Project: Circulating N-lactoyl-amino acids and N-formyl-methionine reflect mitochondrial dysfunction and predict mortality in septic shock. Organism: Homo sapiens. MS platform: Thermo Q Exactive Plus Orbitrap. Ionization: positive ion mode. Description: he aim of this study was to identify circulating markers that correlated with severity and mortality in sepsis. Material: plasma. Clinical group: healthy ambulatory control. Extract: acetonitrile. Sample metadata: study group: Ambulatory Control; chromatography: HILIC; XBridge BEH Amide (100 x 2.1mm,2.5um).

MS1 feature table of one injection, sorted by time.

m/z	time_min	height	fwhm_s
218.150	4.91	7.4e4	5
784.578	4.91	7.1e4	7
920.072	4.91	6.6e4	5
597.046	4.91	6.4e4	6
909.082	4.91	6.4e4	5
711.069	4.91	6.3e4	5
301.118	4.91	6.0e4	5
523.548	4.91	5.8e4	5
659.553	4.91	5.6e4	5
135.080	4.91	4.4e4	5
188.092	4.91	3.9e4	5
300.175	4.93	9.1e5	7
167.048	4.93	4.8e5	7
114.055	4.93	4.5e5	7
670.044	4.93	2.4e5	7
132.065	4.93	1.1e5	6
857.564	4.93	6.1e4	5
81.053	4.93	4.9e4	24
322.156	4.95	7.6e5	8
545.029	4.95	3.3e5	8
86.060	4.95	3.0e5	32
381.105	4.95	2.7e5	8
817.040	4.95	1.8e5	7
125.071	4.95	1.7e5	18
397.079	4.95	1.4e5	7
279.084	4.95	1.1e5	14
839.021	4.95	9.5e4	7
76.039	4.95	4.3e4	7
70.065	4.97	6.8e5	7
420.015	4.97	6.1e5	11
229.124	4.97	4.2e5	8
441.997	4.97	3.7e5	5
185.960	4.97	3.1e5	8
295.000	4.97	2.9e5	7
463.979	4.97	2.6e5	8
100.112	4.97	2.2e5	12
321.201	4.97	1.8e5	5
208.139	4.97	1.6e5	5
332.110	4.97	1.5e5	8
610.975	4.97	1.4e5	5
